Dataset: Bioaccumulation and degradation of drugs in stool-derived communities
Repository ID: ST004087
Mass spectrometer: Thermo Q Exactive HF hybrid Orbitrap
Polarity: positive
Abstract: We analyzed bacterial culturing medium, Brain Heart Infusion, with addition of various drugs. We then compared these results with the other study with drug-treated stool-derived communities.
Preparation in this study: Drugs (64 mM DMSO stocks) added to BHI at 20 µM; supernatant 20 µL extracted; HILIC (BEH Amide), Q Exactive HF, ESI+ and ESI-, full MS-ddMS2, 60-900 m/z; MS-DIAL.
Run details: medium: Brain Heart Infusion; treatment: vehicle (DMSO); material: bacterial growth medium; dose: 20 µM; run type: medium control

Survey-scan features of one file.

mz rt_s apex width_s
124.076 27 1.7e6 3
268.051 27 5.4e5 2
360.023 27 4.7e5 3
96.045 28 3.8e6 1
86.097 28 3.8e6 7
220.145 28 2.3e6 8
128.071 28 2.3e6 8
385.926 28 2.3e6 4
188.074 28 1.3e6 6
300.171 28 9.7e5 2
140.107 28 8.0e5 2
286.155 28 7.7e5 4
318.887 28 6.0e5 4
427.062 28 5.0e5 3
107.053 28 4.4e5 5
212.101 28 4.3e5 2
410.171 28 3.8e5 6
325.125 28 3.4e5 6
162.066 28 4.3e6 6
120.045 28 1.5e6 4
233.103 28 1.4e6 6
130.086 28 1.2e6 9
61.040 28 1.2e6 8
379.106 28 1.2e6 6
201.991 28 8.7e5 7
171.149 28 8.6e5 14
198.124 28 6.0e5 8
336.085 28 4.8e5 5
64.016 28 4.5e5 6
147.092 28 4.2e5 2
105.954 28 3.3e5 6
281.022 28 3.3e6 5
255.076 28 2.2e6 2
201.123 28 6.4e5 3
228.196 28 3.9e5 5
315.191 29 1.0e6 2
230.175 29 7.5e5 2
228.123 29 7.1e5 4
239.011 29 6.0e5 4
338.342 29 4.3e5 7
182.995 29 3.9e5 4
565.567 29 3.5e5 6
354.239 29 1.2e6 3
156.066 29 5.3e5 4
442.984 29 5.0e5 3
121.076 30 1.7e6 5
327.191 30 1.0e6 2
216.159 30 9.2e5 2
342.931 30 6.6e5 2
218.154 30 3.5e5 6
96.045 30 4.7e6 5
155.974 30 2.1e6 2
326.080 30 2.0e6 6
301.176 30 1.8e6 2
194.154 30 1.7e6 15
303.043 30 1.3e6 2
215.085 30 1.3e6 8
340.223 30 1.3e6 2
199.001 30 1.3e6 2
253.155 30 1.0e6 4
214.107 30 8.4e5 5
297.053 30 7.8e5 5
264.160 30 7.8e5 3
173.985 30 7.0e5 2
207.124 30 4.5e5 4
341.924 30 4.2e5 13
301.905 30 4.2e5 2
269.150 30 4.0e5 4
158.154 30 4.0e5 6
99.014 30 3.7e5 3
262.108 30 3.5e5 3
274.027 30 3.4e5 4
258.006 30 3.3e5 4
349.176 30 3.3e5 2
239.995 30 2.5e6 5
100.076 30 2.3e6 7
185.129 30 1.8e6 4
206.129 30 8.7e5 6
112.018 30 8.3e5 4
407.946 30 6.9e5 3
126.091 30 6.9e5 9
287.160 30 5.9e5 4
384.347 30 5.5e5 7
214.144 30 5.0e5 3
156.138 30 4.2e5 3
99.513 30 4.0e5 3
537.536 30 3.9e5 6
458.138 30 3.8e5 3
279.159 30 3.7e5 7
124.087 31 3.6e6 13
164.071 31 2.8e6 3
70.066 31 3.9e5 7
215.139 31 3.7e5 7
309.087 31 4.3e6 2
86.097 31 4.1e6 6
155.082 31 1.9e6 5
231.116 31 1.6e6 7
236.128 31 1.6e6 4
166.097 31 1.2e6 3
226.107 31 6.8e5 4
326.208 31 6.4e5 3
65.006 31 5.1e5 3
74.061 31 4.7e5 7
373.962 31 4.2e5 2
257.186 32 3.5e6 4
356.254 32 2.9e6 3
144.102 32 2.1e6 5
271.202 32 2.0e6 3
116.071 32 1.8e6 10
111.020 32 1.6e6 5
89.507 32 1.5e6 5
239.139 32 1.3e6 4
98.060 32 1.1e6 5
275.139 32 1.1e6 4
398.229 32 1.0e6 2
158.118 32 1.0e6 6
390.239 32 6.2e5 2
212.128 32 6.1e5 4
185.074 32 5.4e5 3
200.092 32 5.2e5 4
150.058 32 4.7e5 12
99.014 32 4.6e5 2
367.107 32 4.6e5 5
305.186 32 4.2e5 4
444.216 32 4.1e5 2
163.070 32 3.9e5 5
140.084 32 3.7e5 4
289.176 32 3.5e5 2
335.196 32 3.3e5 4
169.097 32 2.7e6 2
188.128 32 1.9e6 3
285.144 32 1.7e6 3
452.183 32 1.1e6 2
312.064 32 9.2e5 2
243.170 32 8.3e5 3
279.170 32 7.8e5 2
343.223 32 7.3e5 3
300.135 32 7.2e5 3
171.113 32 7.1e5 3
299.160 32 6.2e5 4
291.170 32 6.1e5 3
273.145 32 5.0e5 3
324.192 32 4.9e5 2
265.155 32 4.8e5 3
303.010 32 4.3e5 2
223.108 32 4.0e5 4
213.123 32 3.8e5 4
229.155 32 3.7e5 4
384.213 32 3.4e6 6
169.061 32 1.8e6 2
152.034 32 1.7e6 2
230.139 32 1.4e6 2
227.011 32 1.3e6 2
342.239 32 1.0e6 3
116.082 32 9.0e5 2
410.229 32 5.1e5 2
475.259 32 4.0e5 2
275.160 32 3.7e5 2
196.957 33 3.6e6 3
217.977 33 3.4e6 2
301.212 33 1.8e6 2
167.082 33 1.7e6 3
112.076 33 1.4e6 5
241.027 33 1.1e6 2
195.123 33 8.1e5 2
218.976 33 6.9e5 2
190.119 33 5.1e5 3
239.149 33 5.1e5 2
136.062 33 3.5e5 6
128.514 33 4.5e6 2
117.006 33 4.4e6 2
319.187 33 2.1e6 5
273.181 33 1.6e6 3
176.951 33 1.3e6 2
194.129 33 1.1e6 7
258.146 33 1.0e6 6
198.113 33 8.3e5 2
180.942 33 6.6e5 2
344.228 33 6.1e5 2
300.202 33 6.1e5 2
252.123 34 3.6e6 3
365.903 34 3.5e6 6
147.007 34 3.4e6 1
175.983 34 2.6e6 5
134.956 34 1.7e6 2
274.184 34 9.8e5 1
287.197 34 4.6e6 3
324.876 34 2.0e6 3
172.097 34 1.2e6 6
145.986 34 3.6e6 5
145.489 34 2.3e6 2
97.040 34 2.1e6 5
453.307 34 1.8e6 3
212.092 34 1.7e6 4
153.993 34 1.5e6 3
223.968 34 1.3e6 3
402.890 35 4.6e6 3
165.501 35 3.2e6 3
255.963 35 2.3e6 7
260.956 35 1.9e6 4
297.964 35 1.8e6 2
62.019 35 4.5e6 8
161.027 35 2.3e6 5
64.240 35 9.3e5 4
62.990 36 3.8e6 6
81.004 36 2.9e6 6
143.990 36 2.3e6 4
373.008 36 3.3e6 1
246.931 36 1.4e6 4
157.588 36 1.1e6 4
65.994 37 2.4e6 7
274.183 37 1.7e6 5
154.086 37 3.6e6 9
63.007 37 2.3e6 7
139.087 37 1.5e6 2
115.050 38 2.4e6 4
81.031 38 2.3e6 5
158.064 38 2.2e6 6
134.956 38 2.1e6 5
168.102 38 1.4e6 3
146.060 39 3.5e6 3
160.097 39 2.5e6 4
162.077 39 2.4e6 6
81.005 39 1.8e6 4
104.071 39 1.4e6 5
181.097 39 1.8e6 3
453.307 39 1.7e6 3
225.124 40 1.7e6 4
259.165 40 1.5e6 9
339.137 40 2.9e6 4
305.171 40 2.6e6 10
175.983 40 2.4e6 7
204.123 40 2.3e6 2
221.968 40 1.3e6 9
336.167 40 9.5e5 2
135.499 40 4.4e6 3
138.091 40 3.4e6 9
217.977 40 2.2e6 9
170.101 40 9.2e5 3
108.045 41 1.4e6 4
236.963 41 4.7e6 5
149.071 41 2.7e6 5
220.976 41 1.8e6 7
292.104 41 7.6e5 2
180.946 41 4.2e5 3
108.001 42 8.5e5 3
284.197 42 6.2e5 3
139.087 42 4.9e5 4
218.139 42 4.1e6 4
207.186 42 2.6e6 3
188.092 42 1.2e6 6
176.951 42 9.6e5 6
204.087 42 8.3e5 4
135.055 42 7.9e5 3
328.223 42 6.2e5 2
179.950 42 5.0e5 3
128.514 42 3.3e6 5
229.155 42 1.6e6 7
250.155 42 7.9e5 3
218.976 42 6.3e5 6
177.102 42 5.8e5 5
151.087 42 5.5e5 4
236.139 42 3.4e5 3
227.139 43 4.3e6 7
173.129 43 3.7e6 7
117.006 43 2.6e6 6
128.071 43 1.9e6 6
236.095 43 6.8e5 3
237.123 43 5.5e5 5
333.056 43 5.1e5 4
209.944 43 4.5e5 5
168.063 43 2.5e6 2
213.102 43 1.1e6 4
199.975 43 1.1e6 2
309.156 43 1.1e6 6
208.097 43 1.1e6 4
223.988 43 7.7e5 20
368.902 43 7.2e5 2
97.040 43 5.6e5 6
296.033 43 5.6e5 2
122.097 44 3.4e6 4
60.045 44 2.2e6 4
201.123 44 1.7e6 4
241.170 44 1.4e6 5
263.999 44 1.2e6 2
301.048 44 9.1e5 3
132.066 44 6.5e5 3
229.012 44 4.3e5 2
370.234 44 1.0e6 8
239.139 44 7.6e5 8
227.011 44 7.0e5 2
143.082 44 5.4e5 4
301.176 44 4.6e5 4
147.092 44 3.9e5 4
124.076 44 3.4e6 11
156.066 44 3.3e6 2
98.512 44 3.0e6 4
174.076 44 1.9e6 2
331.915 44 1.1e6 2
342.075 44 7.8e5 3
296.069 44 6.4e5 3
196.058 44 6.1e5 2
103.956 44 4.2e5 2
212.092 45 5.9e5 8
439.133 45 5.5e5 2
226.012 45 3.8e5 17
511.255 45 1.1e6 6
198.113 45 8.7e5 9
70.066 45 7.4e5 11
122.060 45 5.2e5 5
328.121 45 5.1e5 3
143.959 45 3.3e5 16
159.113 46 1.4e6 5
139.988 46 1.4e6 17
291.155 46 1.4e6 6
287.889 46 1.1e6 7
358.057 46 9.1e5 5
296.135 46 8.8e5 5
247.108 46 7.8e5 3
184.097 46 7.7e5 3
235.108 46 7.0e5 6
261.145 46 6.1e5 8
291.134 46 6.0e5 6
359.265 46 5.2e5 4
163.087 46 4.5e5 5
283.165 46 3.6e5 5
184.986 46 3.6e6 18
159.969 46 2.2e6 16
158.081 46 1.9e6 5
97.969 46 1.2e6 15
200.996 46 1.2e6 15
211.126 46 1.0e6 6
140.996 46 5.9e5 15
305.899 46 5.5e5 6
280.181 46 5.4e5 5
376.059 46 4.3e5 3
270.181 46 3.8e5 6
112.076 46 3.8e5 6
345.079 46 3.7e5 2
142.991 46 3.5e5 13
267.169 46 3.2e5 5
138.995 46 3.0e6 16
328.915 46 2.0e6 8
113.964 46 1.9e6 22
255.134 46 8.4e5 7
252.123 46 6.3e5 6
335.033 46 5.2e5 7
111.056 46 3.8e5 6
176.092 47 2.5e6 2
317.030 47 1.3e6 5
238.107 47 6.8e5 7
130.159 47 6.6e5 9
246.134 47 5.7e5 6
269.113 47 5.6e5 3
168.066 47 4.9e5 5
227.995 47 3.6e5 2
339.155 47 3.2e5 4
130.086 47 1.9e6 5
180.990 47 1.9e6 15
180.102 47 1.0e6 5
224.012 47 7.8e5 15
171.113 47 5.1e5 4
327.155 47 4.9e5 5
109.023 47 4.1e5 13
473.117 47 3.8e5 6
455.287 47 3.7e5 5
123.048 47 3.3e5 4
257.150 48 1.7e6 6
197.092 48 1.5e6 4
321.070 48 1.2e6 4
280.043 48 1.0e6 5
425.973 48 8.8e5 5
493.266 48 8.6e5 4
336.190 48 8.3e5 4
234.134 48 7.5e5 3
110.522 48 6.5e5 7
89.507 48 6.2e5 12
194.104 48 5.9e5 5
123.097 48 3.9e5 3
319.140 48 3.6e5 3
285.145 48 3.4e5 13
439.984 48 3.3e5 5
185.097 48 4.3e6 4
110.065 48 2.0e6 4
437.117 48 1.6e6 4
168.113 48 1.6e6 5
210.113 48 8.8e5 5
141.074 48 7.4e5 7
181.988 48 6.3e5 15
279.134 48 5.7e5 9
396.213 48 4.3e5 5
214.107 48 3.6e5 11
245.150 48 1.6e6 7
252.150 48 1.4e6 7
271.165 48 1.1e6 7
423.103 48 1.0e6 4
441.271 48 9.3e5 7
95.061 48 5.6e5 7
464.128 48 4.8e5 3
236.053 48 4.0e5 5
